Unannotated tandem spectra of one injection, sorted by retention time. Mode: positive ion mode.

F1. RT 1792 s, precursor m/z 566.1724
184.130 71
223.171 90
281.060 217
297.177 83
299.040 113
371.196 74
372.148 104
503.322 81
505.441 75
506.301 117
521.148 999
522.268 70
547.586 150
548.445 943

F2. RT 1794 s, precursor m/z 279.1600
149.087 261
167.088 103
205.001 999
205.881 29
209.072 23
219.181 60
222.212 32
223.158 41
233.245 35
243.265 46
261.216 368

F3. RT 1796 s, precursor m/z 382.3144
103.033 999
175.049 488
307.983 58
309.175 48
319.271 49
322.232 53
323.277 60
336.274 45
337.162 234
340.322 47
346.135 45
347.253 51
364.235 440
365.313 220

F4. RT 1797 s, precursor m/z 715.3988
574.670 22
603.433 99
659.402 999
660.484 46
669.541 21
670.400 310
697.606 27

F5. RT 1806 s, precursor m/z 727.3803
607.740 78
628.511 42
629.707 264
653.406 61
654.374 199
664.576 26
667.645 45
668.621 87
669.391 999
670.185 42
671.224 25
683.800 23
691.488 23
709.572 132

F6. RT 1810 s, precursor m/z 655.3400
117.009 181
246.096 115
353.185 121
354.189 201
355.192 182
384.200 119
385.202 121
391.105 139
392.109 218
393.110 195
447.167 174
448.171 527
449.173 502
655.338 999

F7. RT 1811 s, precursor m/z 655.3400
354.156 70
355.220 55
371.128 48
384.199 48
391.064 151
392.098 213
393.075 176
418.223 47
447.192 351
448.176 996
449.164 999
625.476 52
637.310 56
638.279 60

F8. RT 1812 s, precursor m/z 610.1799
149.044 432
167.054 79
221.083 514
225.042 78
239.093 258
266.998 147
281.050 298
285.008 999
299.060 372
344.974 106
355.068 807
400.983 278
415.036 60
418.994 124

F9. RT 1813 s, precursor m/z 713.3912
181.024 50
245.094 29
283.108 45
313.118 116
369.181 538
557.203 346
613.265 999
669.328 942

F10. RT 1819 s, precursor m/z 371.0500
116.967 141
159.014 29
192.896 25
195.035 999
268.948 80
285.008 31
310.995 101
329.006 112
353.042 41
355.068 29
371.052 60

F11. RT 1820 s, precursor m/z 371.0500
128.974 152
146.990 125
194.980 159
241.088 220
259.175 458
269.083 31
295.083 66
311.084 63
313.099 29
325.219 48
328.994 701
352.972 206
354.370 37
355.102 999

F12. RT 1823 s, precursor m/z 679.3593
184.052 101
494.573 94
577.518 64
603.418 76
606.376 508
616.865 69
619.702 85
621.326 999
622.360 224
623.379 78
644.501 82
660.887 74
661.590 421
662.538 623

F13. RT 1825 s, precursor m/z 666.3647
215.142 32
223.051 48
271.204 68
279.113 83
335.175 103
433.152 62
453.121 87
509.182 397
565.245 128
621.307 999

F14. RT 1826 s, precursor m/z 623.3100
147.116 65
148.119 33
189.163 22
244.996 61
295.108 28
296.112 26
321.027 26
377.090 46
378.093 47
433.152 277
434.155 438
435.158 133
566.248 21
623.313 999

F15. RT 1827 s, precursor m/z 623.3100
295.133 48
321.068 57
351.219 51
352.226 77
377.151 120
378.152 106
433.276 699
434.218 999
435.209 173
454.194 74
509.304 51
510.276 171
566.355 224
567.348 50

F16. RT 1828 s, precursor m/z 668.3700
223.050 34
280.117 48
336.179 32
337.181 39
434.155 46
435.155 36
454.122 67
455.124 70
509.180 39
510.185 168
511.189 269
567.250 73
622.311 141
623.313 999

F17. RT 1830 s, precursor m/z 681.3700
235.226 65
395.454 76
496.470 63
500.497 167
519.618 62
594.352 53
599.672 66
619.009 73
621.383 315
622.331 999
623.074 60
639.278 180
644.718 71
663.553 320

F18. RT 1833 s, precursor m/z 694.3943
184.138 72
509.567 78
550.667 38
551.616 89
579.672 52
595.801 46
621.459 999
622.486 196
631.710 50
635.464 32
659.713 38
675.891 89
676.717 119
678.345 34

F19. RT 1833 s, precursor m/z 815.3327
116.967 430
184.072 999
185.076 57
195.035 981
630.546 43

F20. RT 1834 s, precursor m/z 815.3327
184.048 208
195.033 999
627.717 21
628.573 47
629.597 467
630.599 648
631.480 21
634.475 46
643.358 23
674.375 94
675.607 49
756.639 25
796.612 103
797.711 105

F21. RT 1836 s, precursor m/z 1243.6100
281.154 38
433.123 56
434.245 44
509.135 47
526.149 66
621.422 648
622.508 999
623.469 585
652.559 58
706.646 62
889.531 67
891.472 53
909.255 60
1172.079 61

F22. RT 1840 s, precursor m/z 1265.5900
643.377 578
644.347 999
645.342 585

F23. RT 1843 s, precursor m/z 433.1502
215.106 74
223.019 69
244.961 99
279.053 206
321.016 268
335.185 33
377.094 999
378.004 29

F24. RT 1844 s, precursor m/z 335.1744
193.032 26
197.140 21
205.105 46
213.192 77
215.124 67
223.057 205
243.186 390
271.205 363
277.149 91
279.152 999
281.101 76
305.239 24
317.335 23

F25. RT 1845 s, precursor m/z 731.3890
184.005 999
184.963 132
365.446 44
481.381 87
546.444 54
590.624 155
621.423 93
633.545 229
643.409 48
646.462 50
671.582 46
675.445 63
686.502 63
713.594 313

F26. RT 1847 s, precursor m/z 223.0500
123.152 36
141.097 92
143.053 79
157.122 45
159.061 283
163.129 40
177.089 185
182.994 32
187.059 42
205.009 999
205.992 53
207.075 111

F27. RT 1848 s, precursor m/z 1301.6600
610.291 303
665.552 528
681.248 355
683.640 202
800.751 211
892.395 170
909.426 183
994.911 424
1016.607 201
1099.573 277
1139.501 208
1241.700 265
1283.165 262
1284.023 999

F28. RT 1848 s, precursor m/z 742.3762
102.996 29
184.072 406
261.769 30
313.118 83
365.247 28
369.180 189
509.166 39
543.188 417
559.429 49
571.600 27
599.249 999
644.532 33
655.311 996
684.223 59

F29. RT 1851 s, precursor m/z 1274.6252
514.342 273
610.588 166
788.907 458
801.378 157
899.598 281
963.691 512
964.767 999
968.177 157
972.416 208
1060.536 111
1100.614 116
1215.528 134
1217.661 220
1258.709 183

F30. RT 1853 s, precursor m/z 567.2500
216.145 111
223.050 145
224.054 148
271.204 111
272.208 148
273.210 121
279.113 110
280.116 166
378.092 122
379.095 125
455.127 210
510.185 125
511.188 449
567.250 999

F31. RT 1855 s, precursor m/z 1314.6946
532.124 347
857.640 206
863.782 198
869.039 281
881.071 278
1058.892 240
1090.713 250
1129.887 276
1144.531 581
1171.649 241
1198.954 297
1240.822 242
1272.965 200
1296.793 999

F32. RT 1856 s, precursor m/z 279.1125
148.945 50
158.999 33
187.094 69
193.006 35
197.166 32
199.147 32
205.026 288
215.105 301
221.134 35
223.040 999
225.037 30
261.223 109

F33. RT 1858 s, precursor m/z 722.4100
100.112 999
101.115 290
102.118 21
184.072 110
623.312 56

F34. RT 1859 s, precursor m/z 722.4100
184.103 88
359.288 82
364.347 33
537.531 87
581.654 36
621.438 126
622.460 396
623.387 999
624.606 86
659.636 81
666.447 33
677.472 36
704.519 274
705.587 142

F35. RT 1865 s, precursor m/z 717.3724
184.070 220
576.614 360
596.299 114
615.078 107
619.638 878
621.428 121
657.350 127
659.377 271
672.413 122
673.518 220
675.390 107
682.685 105
699.485 999
700.485 354

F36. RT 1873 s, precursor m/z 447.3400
85.085 195
99.053 183
141.000 650
148.934 60
167.012 39
289.013 999
307.101 294
384.334 40
389.131 66
391.127 146
402.110 48
429.275 217
430.366 99
431.080 489

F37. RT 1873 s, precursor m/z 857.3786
123.941 37
184.072 224
207.997 37
264.841 40
305.978 174
306.976 33
369.181 159
465.236 38
485.201 81
486.200 59
745.357 172
769.468 137
770.472 999
801.419 208

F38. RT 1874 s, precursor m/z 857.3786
306.025 57
306.967 38
572.327 68
671.800 65
672.671 334
745.488 40
769.659 210
770.545 999
772.595 61
801.555 637
807.603 41
821.702 72
839.488 135
840.325 74

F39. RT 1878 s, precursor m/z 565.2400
104.106 100
159.079 116
213.163 66
215.141 355
223.050 438
243.172 66
271.204 523
279.113 565
297.124 50
335.175 375
377.089 111
397.057 85
453.120 389
509.183 999

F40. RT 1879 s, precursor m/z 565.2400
215.176 41
241.184 41
271.207 102
279.188 55
335.211 188
371.092 149
453.142 84
509.211 999
547.404 90

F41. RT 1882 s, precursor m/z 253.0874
139.128 37
141.136 42
147.105 46
165.135 34
169.120 49
177.168 48
193.159 184
194.102 33
195.032 727
197.070 79
207.196 114
211.004 944
217.255 293
235.229 999

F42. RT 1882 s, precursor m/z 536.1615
147.065 44
149.044 531
167.054 106
221.083 113
223.062 103
225.042 31
239.093 49
281.049 782
299.060 999
326.963 62
341.016 100
344.974 220
359.026 151
415.034 427

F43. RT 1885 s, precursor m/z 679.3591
515.357 208
535.378 166
566.207 186
583.705 175
603.508 198
615.523 268
618.946 192
619.614 280
621.615 195
633.637 177
634.674 274
660.881 269
661.611 999
662.510 603

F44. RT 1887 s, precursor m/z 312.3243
183.163 122
200.229 116
237.083 86
238.130 92
252.144 292
253.158 160
254.202 148
256.269 88
266.161 114
267.188 564
276.295 294
284.304 280
294.088 999
295.190 492

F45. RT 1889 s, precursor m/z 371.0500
129.016 160
147.031 190
194.971 196
241.138 194
259.161 596
269.063 36
294.991 107
310.952 91
325.187 48
326.296 50
328.995 999
353.171 273
354.239 43
355.077 327

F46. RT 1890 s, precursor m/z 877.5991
163.111 113
184.072 46
207.172 35
219.173 999
280.127 21
336.189 593
346.176 37
364.184 245
396.211 43
442.233 23
470.224 67
498.292 84
554.354 81
660.395 33

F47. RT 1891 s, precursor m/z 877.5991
219.080 280
336.212 64
364.136 296
396.145 387
470.190 647
526.378 146
558.260 301
576.226 999
614.394 120
632.348 427
660.345 94
688.410 211
772.493 116
776.350 69

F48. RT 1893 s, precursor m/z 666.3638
215.142 31
223.051 34
271.204 64
279.113 90
335.175 103
433.152 61
453.120 83
509.182 409
565.245 115
621.307 999

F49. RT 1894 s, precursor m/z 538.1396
280.967 70
282.088 36
283.019 79
397.379 30
419.864 30
475.443 37
478.935 31
492.563 42
493.445 93
505.118 341
519.488 21
521.074 999
522.046 20

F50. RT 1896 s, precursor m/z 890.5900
510.302 85
606.237 229
677.374 109
705.643 999
715.706 115
754.699 89
771.569 157
803.603 693
804.564 94
830.398 89
831.669 85
840.857 85
872.636 602
873.614 130

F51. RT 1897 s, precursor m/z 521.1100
206.972 92
223.005 519
237.209 86
281.020 999
297.024 403
298.958 296
434.116 67
461.419 93
463.223 70
475.301 152
476.242 145
502.507 252
503.255 628
505.181 78

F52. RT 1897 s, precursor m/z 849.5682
163.111 193
184.073 91
219.173 999
336.190 504
346.173 43
364.184 290
396.211 41
442.230 46
470.225 120
498.294 104
554.354 79
576.268 38
604.331 31
660.398 65

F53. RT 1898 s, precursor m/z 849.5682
219.101 315
364.185 116
396.175 436
470.251 365
558.235 999
576.243 808
614.360 785
632.248 506
688.338 358
720.395 280
775.387 53
776.498 795
831.842 179
832.672 479

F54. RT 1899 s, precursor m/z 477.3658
109.101 999
322.926 459
326.329 547

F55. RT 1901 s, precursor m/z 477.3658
269.226 63
334.878 62
341.251 74
403.370 153
417.328 190
419.282 131
421.300 61
431.450 91
435.292 95
441.283 121
445.434 61
449.463 73
459.520 999
460.316 295

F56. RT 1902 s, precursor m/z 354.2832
103.025 999
175.103 704
267.022 47
309.188 38
336.413 110
337.319 341

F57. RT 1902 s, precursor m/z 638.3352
184.072 43
311.294 47
331.132 39
338.030 33
353.190 41
393.085 42
394.086 53
395.087 55
433.148 49
526.180 183
527.184 385
582.242 183
583.247 999
590.913 31

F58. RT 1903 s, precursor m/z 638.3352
433.206 46
454.335 39
575.491 48
576.388 82
581.543 83
582.308 222
583.247 999
584.348 82
593.552 92
594.559 98
620.436 83
621.483 178
622.334 344
622.987 33

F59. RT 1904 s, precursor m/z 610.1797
149.044 156
167.054 33
184.071 21
221.083 277
239.093 122
266.997 46
281.049 146
285.008 266
299.060 188
344.974 54
355.068 999
400.982 123
415.034 105
418.992 59

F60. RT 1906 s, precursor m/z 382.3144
103.018 999
175.083 477
222.215 31
239.182 22
322.210 54
323.268 26
336.664 63
337.356 212
338.113 24
340.862 28
346.167 57
347.222 56
364.264 368
365.243 82

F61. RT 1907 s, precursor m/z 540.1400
283.071 38
407.304 38
435.445 49
455.196 41
459.451 49
477.395 386
480.345 47
494.606 106
495.503 173
507.202 253
521.329 101
522.354 249
523.238 999
524.234 42

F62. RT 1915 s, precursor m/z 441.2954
129.028 333
269.130 882
283.211 757
301.191 412
315.233 701
329.227 147
381.178 625
383.322 282
384.210 197
385.324 355
395.286 166
396.308 590
423.356 999
424.394 427

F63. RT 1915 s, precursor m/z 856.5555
184.072 362
207.997 24
305.979 134
463.214 29
465.234 78
485.200 133
671.490 30
769.469 999

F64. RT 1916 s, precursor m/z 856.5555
184.032 23
305.984 48
572.362 34
670.899 22
671.574 843
758.629 29
769.526 999
770.501 65
820.640 25
838.615 132

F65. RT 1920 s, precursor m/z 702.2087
207.232 105
223.114 138
297.071 115
315.019 95
355.099 229
364.319 131
371.164 322
429.108 474
445.115 999
642.535 159
651.156 81
667.099 872
684.439 436
685.515 409

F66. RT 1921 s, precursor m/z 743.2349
194.918 229
570.489 508
599.762 181
601.562 168
602.557 219
644.539 169
645.723 295
683.521 999
684.573 548
687.485 252
697.496 207
698.436 401
724.739 449
725.561 551

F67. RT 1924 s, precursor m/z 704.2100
184.117 547
223.092 142
357.048 205
371.131 184
372.115 142
373.122 186
429.050 152
430.152 144
431.162 363
445.084 323
446.111 167
447.153 630
669.245 999
686.607 385

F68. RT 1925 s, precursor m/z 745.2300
183.957 999
360.287 176
551.406 184
561.444 201
604.593 450
621.637 207
646.671 228
647.515 488
685.525 715
686.498 659
709.734 196
726.741 768
727.508 968
728.613 282

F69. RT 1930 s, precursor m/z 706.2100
183.978 999
357.135 59
373.199 81
431.197 103
433.106 125
447.013 185
448.074 125
449.141 122
661.659 82
669.944 53
670.608 75
671.235 387
687.851 90
688.763 132

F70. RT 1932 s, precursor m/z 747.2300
184.025 999
185.044 99
435.239 31
463.355 92
465.252 29
564.573 32
617.454 43
623.675 34
649.568 190
687.459 70
688.642 57
728.748 128
729.702 278
730.759 65

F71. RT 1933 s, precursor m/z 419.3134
71.078 111
85.083 213
99.134 31
113.064 120
127.038 702
141.030 131
148.982 53
260.993 206
275.083 999
279.124 69
289.022 241
293.072 240
307.135 57

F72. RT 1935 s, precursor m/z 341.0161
241.279 35
255.166 30
269.287 34
270.286 27
281.292 79
295.217 26
299.307 32
305.290 413
306.331 53
322.305 99
323.329 999
324.329 128
324.988 215
325.939 57

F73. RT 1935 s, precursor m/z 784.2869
100.112 150
124.999 29
146.981 43
184.072 999
185.076 96
207.997 145
577.514 54
599.486 23

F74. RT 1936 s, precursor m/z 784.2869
184.004 707
208.027 155
364.267 207
421.273 395
577.666 135
599.536 999
600.272 108
643.652 521
686.615 145
724.538 380
725.550 389
765.594 209
766.624 469
767.575 112

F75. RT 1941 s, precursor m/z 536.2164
147.064 34
149.044 555
167.054 120
221.083 129
223.062 101
225.042 44
239.093 58
281.050 712
299.060 999
326.964 44
341.016 91
344.975 224
359.027 143
415.035 429

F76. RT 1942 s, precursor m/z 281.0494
109.101 5
221.139 9
254.963 5
265.018 128
266.998 27
281.050 999

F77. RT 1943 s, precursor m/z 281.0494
137.018 46
153.088 49
163.069 44
179.005 59
197.172 51
207.104 46
221.068 502
223.094 45
235.287 107
239.061 59
245.155 272
262.304 43
263.251 999
264.246 77

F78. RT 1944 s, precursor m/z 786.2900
183.954 470
184.908 59
505.290 189
600.522 68
601.599 999
644.508 71
645.564 188
661.580 66
687.649 67
726.606 96
727.594 55
767.676 117
768.619 260
769.522 59

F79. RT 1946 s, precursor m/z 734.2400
184.032 999
184.890 71
357.134 67
373.143 94
374.204 42
375.142 45
430.154 48
431.134 177
432.068 77
433.093 146
447.106 172
448.131 69
449.165 100
671.222 161

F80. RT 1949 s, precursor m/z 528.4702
195.225 187
353.289 150
407.291 197
429.292 164
443.371 191
447.348 217
451.381 177
465.306 799
468.286 234
470.469 522
483.449 999
493.490 338
510.433 937
511.384 549

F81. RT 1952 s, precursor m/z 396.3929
100.129 130
109.035 111
151.163 116
223.058 101
281.208 117
333.226 160
336.354 240
337.289 100
338.337 165
351.273 940
360.300 172
361.194 126
378.310 999
379.330 695

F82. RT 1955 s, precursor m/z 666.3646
184.072 21
215.141 31
223.050 49
271.204 70
279.113 94
335.175 100
433.151 59
453.121 93
509.182 439
565.245 122
621.306 999

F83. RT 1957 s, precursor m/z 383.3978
103.026 927
175.113 889
285.202 65
303.282 59
324.307 89
326.211 73
327.387 85
328.208 327
337.264 697
338.209 62
339.295 999
349.299 110
366.295 433
367.262 289

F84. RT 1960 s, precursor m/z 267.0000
123.093 132
153.178 42
155.072 60
169.139 115
207.250 101
209.082 49
211.007 166
221.208 79
225.095 60
231.205 136
239.226 81
248.308 96
249.177 999
250.105 67

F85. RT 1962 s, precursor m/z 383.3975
103.025 490
104.093 341
189.099 225
203.184 318
243.081 437
247.172 510
257.194 255
261.309 280
323.297 331
327.209 369
338.335 516
347.257 277
365.223 999
366.222 490

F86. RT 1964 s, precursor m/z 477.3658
243.060 60
337.319 69
341.258 97
389.252 66
401.381 83
403.312 104
417.155 241
419.253 146
431.719 102
432.426 316
441.392 134
442.531 60
459.413 999
460.299 292

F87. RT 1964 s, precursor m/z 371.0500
116.967 146
118.983 20
159.014 24
192.896 22
195.035 999
268.948 85
285.008 36
310.995 101
329.006 111
353.041 44
355.068 38
371.053 57

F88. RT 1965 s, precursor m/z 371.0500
128.977 68
146.996 71
195.033 131
241.145 93
259.172 233
268.752 29
295.066 58
311.033 62
314.157 32
329.029 549
352.998 158
354.124 25
355.086 999
355.932 33

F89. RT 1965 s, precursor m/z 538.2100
149.044 798
263.899 268
281.049 539
282.050 260
283.047 540
299.060 759
300.061 348
301.057 725
304.903 274
322.912 358
346.972 376
360.837 331
417.034 264
419.850 999

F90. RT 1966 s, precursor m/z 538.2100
281.015 94
282.069 52
283.075 143
397.351 64
475.466 40
477.683 26
478.653 26
480.450 23
493.487 111
504.185 23
505.124 390
519.663 42
520.539 462
521.177 999

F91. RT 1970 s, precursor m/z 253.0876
59.054 200
123.113 38
151.007 89
169.015 100
177.071 48
179.046 45
192.970 171
194.990 393
197.037 98
207.181 68
210.961 679
217.218 209
235.143 999
236.123 56

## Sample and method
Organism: Mus musculus
Mass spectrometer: LTQ Orbitrap Velos
Method: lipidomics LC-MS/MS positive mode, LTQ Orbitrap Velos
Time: 1 days
Material: lung
Study: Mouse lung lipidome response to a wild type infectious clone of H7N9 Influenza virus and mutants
